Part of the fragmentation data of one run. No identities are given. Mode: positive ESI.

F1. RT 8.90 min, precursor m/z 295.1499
strong (>30%): 295.1543 179.0668
medium (5-30%): 237.1086 277.1773 209.1262 125.1317 279.0182 275.2355 277.2260 127.0769 179.1467 237.2201 235.1224 221.1561

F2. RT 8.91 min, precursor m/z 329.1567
strong (>30%): 329.1572
medium (5-30%): 85.1014 199.0818 97.0643 239.2516 153.0743 157.0901 252.9940 123.0742 137.0564 289.1299 163.1145 327.1807 286.3087

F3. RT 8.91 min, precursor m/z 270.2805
strong (>30%): 270.2821
medium (5-30%): 112.0872 215.1393 187.1062 123.1199 212.1330 251.2001 213.1529 116.1057 192.1046 193.1634 211.9419

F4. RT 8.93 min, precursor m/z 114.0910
strong (>30%): 114.0908
medium (5-30%): 102.5081

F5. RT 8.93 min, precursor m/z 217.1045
strong (>30%): 217.1061
medium (5-30%): 126.9738 176.0769 174.0894

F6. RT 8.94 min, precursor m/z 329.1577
strong (>30%): 329.1557
medium (5-30%): 137.0612 97.0650 252.2052 327.3856 327.2574 95.0838 253.1779 309.1694 223.1190 129.0547 109.0988 313.2024 262.0927

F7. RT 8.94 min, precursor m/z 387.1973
strong (>30%): 387.1982 385.3030 385.2522
medium (5-30%): 385.1817 342.1905 341.1900 137.0989 385.3784 233.1144 248.9952 283.0809 123.0422 339.3474 368.3559

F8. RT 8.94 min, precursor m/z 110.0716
strong (>30%): 93.0452 98.5137
medium (5-30%): 85.6982

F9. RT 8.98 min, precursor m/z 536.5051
strong (>30%): 282.2816 536.5087
medium (5-30%): 280.2620 298.2707 256.2379 264.2756 299.3017 254.2451 157.0884 268.2712 224.1680 286.0998 292.2949 299.2762

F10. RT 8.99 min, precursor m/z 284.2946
strong (>30%): 284.2984
medium (5-30%): 121.0986 209.1119 266.1778 233.9026 221.1464 195.1740

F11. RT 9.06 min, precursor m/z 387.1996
strong (>30%): 387.1962
medium (5-30%): 143.1042 385.3047 329.0003 385.2748 339.3462 123.1227 327.0932 184.0604 193.1213 349.3085 211.1369 215.1210 224.1358

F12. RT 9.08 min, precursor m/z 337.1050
strong (>30%): 337.1031 97.0660 321.3182
medium (5-30%): 321.2730 169.0826 275.1571 123.0403 198.1870 256.2645 93.0711 142.1247 171.0980 256.1009 135.1140

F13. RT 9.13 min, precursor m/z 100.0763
strong (>30%): 100.0755
medium (5-30%): 98.9801

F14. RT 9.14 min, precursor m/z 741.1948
strong (>30%): 299.0629 429.0893 239.0961 503.1146
medium (5-30%): 359.0305 355.0715 225.0417 505.1095 430.0887 504.0986 281.0488 504.1223 415.0349 431.0922

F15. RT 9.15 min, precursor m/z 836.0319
strong (>30%): 836.0297 175.1351 117.0906 807.9858
medium (5-30%): 233.1718 291.2164 808.0440 505.3185 661.4271 832.6191 675.9683 810.0041 115.1180 225.9351

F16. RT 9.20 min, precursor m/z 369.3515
strong (>30%): 369.3555
medium (5-30%): 257.2348 177.1599 176.1551 200.9820 173.1339 203.1797 161.1277 243.2013 233.2246 353.3455 356.0795 289.3295 349.2485

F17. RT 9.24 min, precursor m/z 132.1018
strong (>30%): 132.1006 86.0948

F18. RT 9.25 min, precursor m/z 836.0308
strong (>30%): 836.0373 807.9946
medium (5-30%): 281.2498 253.2169 809.0209 348.9950 448.4094 409.9522 675.9911 777.6353 311.2542 451.9476 297.2773 350.9667

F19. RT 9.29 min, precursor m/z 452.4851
strong (>30%): 452.4842
medium (5-30%): 253.1751 218.1660 264.1987 85.1028 109.0975 192.0974 366.2591 93.0677 419.2345 179.1449 391.1994 251.1586 390.0615

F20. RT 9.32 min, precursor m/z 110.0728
strong (>30%): 110.0716 109.0745
medium (5-30%): 110.1076

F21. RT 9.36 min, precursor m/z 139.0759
strong (>30%): 139.0741
medium (5-30%): 120.0436

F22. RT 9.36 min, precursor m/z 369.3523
strong (>30%): 369.3554 93.0679
medium (5-30%): 367.3350 293.1755 285.0159 177.0904 123.0848 248.2429 239.1597 355.0730 215.1818 269.0172 187.1472 203.1762

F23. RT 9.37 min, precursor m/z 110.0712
strong (>30%): 110.0714
medium (5-30%): 109.0983

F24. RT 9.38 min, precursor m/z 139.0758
strong (>30%): 139.0764
weak (<5%): 124.3211

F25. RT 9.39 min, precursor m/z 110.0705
strong (>30%): 110.0701
medium (5-30%): 109.0738

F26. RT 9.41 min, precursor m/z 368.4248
strong (>30%): 368.4235
medium (5-30%): 349.3286 109.0671 124.0887 173.1317 175.0815 119.0878 95.0814 161.1318 157.0900 167.1082 127.1413 349.2664 284.2984

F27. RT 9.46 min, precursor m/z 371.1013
strong (>30%): 369.4269 355.0690
medium (5-30%): 368.4220 369.3929 237.1599 293.1963 268.2559 369.3543 259.2408 323.2462 369.1851 336.2249 127.1471 128.0662

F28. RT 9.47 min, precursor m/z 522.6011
strong (>30%): 522.5944
weak (<5%): 299.0664 254.2487 252.2719 353.3108 137.0962 264.2732 270.3253 211.1555 359.0373 506.4913 387.0574 506.4630 165.0918

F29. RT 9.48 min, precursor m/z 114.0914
strong (>30%): 114.0909
medium (5-30%): 113.9634

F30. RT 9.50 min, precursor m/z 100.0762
strong (>30%): 100.0766
medium (5-30%): 100.0387
weak (<5%): 99.0547

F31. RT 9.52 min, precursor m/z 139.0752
strong (>30%): 139.0762
medium (5-30%): 121.1042

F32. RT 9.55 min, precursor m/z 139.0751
strong (>30%): 139.0772
medium (5-30%): 125.0605

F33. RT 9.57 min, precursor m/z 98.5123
strong (>30%): 98.0713
medium (5-30%): 98.9864

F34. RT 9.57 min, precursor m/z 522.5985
strong (>30%): 522.5999 264.2712
medium (5-30%): 506.4984 503.4604 488.4887 507.5087 293.1788 115.0722 359.0371 223.0653 239.1609 520.4973 239.0967 250.2550

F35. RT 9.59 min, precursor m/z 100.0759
strong (>30%): 100.0756
medium (5-30%): 100.1148

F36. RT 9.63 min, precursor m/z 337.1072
strong (>30%): 337.1061
medium (5-30%): 121.0934 335.3290 254.2572 228.0863 114.0880 173.0981 212.2043 317.1636 237.1816 271.1668 321.3186 319.2683 317.2050

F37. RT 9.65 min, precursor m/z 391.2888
strong (>30%): 149.0228 195.1140 167.0386
medium (5-30%): 150.0288 224.0637 172.1217 389.2144 211.0922 319.2256 168.0351 223.0703 299.9988 279.1526 369.1642

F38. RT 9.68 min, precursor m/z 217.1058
strong (>30%): 217.1035
medium (5-30%): 216.1194

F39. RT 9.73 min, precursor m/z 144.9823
strong (>30%): 144.9813 121.9645
medium (5-30%): 122.9718

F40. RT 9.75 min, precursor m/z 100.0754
strong (>30%): 100.0739
medium (5-30%): 100.1060
weak (<5%): 99.9531

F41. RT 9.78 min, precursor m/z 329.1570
strong (>30%): 329.1580 139.0766 293.1744
medium (5-30%): 269.0877 239.0544 312.0866 313.1662 252.9986 233.1184 193.1532 313.2609 283.1484 149.1259 256.2692

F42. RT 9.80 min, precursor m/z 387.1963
strong (>30%): 387.2020
medium (5-30%): 329.1587 385.2880 157.0980 227.1370 290.1179 213.1916 132.1027 351.2468 254.0080 345.2950 385.2160 108.0892 225.0455

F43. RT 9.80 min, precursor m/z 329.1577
strong (>30%): 269.1760 282.2845 327.3901 137.0654 102.0979 327.2476 312.3014 254.1168 87.0129 153.0914 123.0377 194.1250 275.2059 289.1364

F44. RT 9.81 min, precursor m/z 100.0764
strong (>30%): 100.0759
medium (5-30%): 100.1094 99.0545

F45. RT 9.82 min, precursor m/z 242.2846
strong (>30%): 242.2876 177.9785
medium (5-30%): 107.0830 210.9267 178.9621 162.0642 226.2205 235.8826 201.0857 154.9739 182.0398 196.1667

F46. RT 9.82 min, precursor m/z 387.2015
strong (>30%): 387.2016 385.2867 155.0757 256.1208 255.1220 195.1795
medium (5-30%): 213.0703 109.1033 371.3287 187.1274 171.2047 174.9899 156.1132 247.0696

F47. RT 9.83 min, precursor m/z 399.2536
strong (>30%): 299.1587 327.1607 101.0588 339.0466 193.1249 101.0958 292.9943 296.3005 380.3513 187.1150 381.2332 383.2435
medium (5-30%): 397.3852 379.3130

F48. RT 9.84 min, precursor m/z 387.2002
strong (>30%): 387.1986 385.2982
medium (5-30%): 133.1072 385.1856 149.0575 233.0361 110.0720 327.0765 297.3321 135.0462 241.1823 269.1438 369.1853 281.0567

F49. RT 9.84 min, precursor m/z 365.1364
strong (>30%): 186.1391 305.1642 209.1151 251.2420 243.1172 363.3287 125.0998 193.0874 153.0143 153.0894 331.1520 150.0244 363.1732 363.2605

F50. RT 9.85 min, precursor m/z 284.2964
strong (>30%): 284.2942
medium (5-30%): 100.0503 282.2285 223.1387 167.1104 185.1105 227.0856 109.0672 237.2244 185.8873 209.1110 258.2843 267.1542 187.1112

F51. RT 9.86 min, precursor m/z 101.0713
strong (>30%): 101.0711 100.0746

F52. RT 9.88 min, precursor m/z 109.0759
strong (>30%): 109.0772
medium (5-30%): 98.5140

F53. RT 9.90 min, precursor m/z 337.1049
strong (>30%): 337.1060
weak (<5%): 209.1058 247.1069 121.1020 197.0880 335.1851 335.2155 335.1328 290.2085 223.2043 259.1349 177.1659 208.9545 249.1052

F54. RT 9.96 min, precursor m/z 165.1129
strong (>30%): 165.1149
medium (5-30%): 121.9751 124.0867 151.9695

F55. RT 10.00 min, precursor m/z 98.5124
strong (>30%): 87.0037
medium (5-30%): 96.0111 77.9990 90.9468
weak (<5%): 96.9734 81.9349 88.0077

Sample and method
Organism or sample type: Homo sapiens
MS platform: maXis
Preparation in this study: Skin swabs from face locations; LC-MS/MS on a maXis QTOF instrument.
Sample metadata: material: facial skin swab; time: day 1, 4 hours after first use; treatment: Colgate facial cleanser
Project: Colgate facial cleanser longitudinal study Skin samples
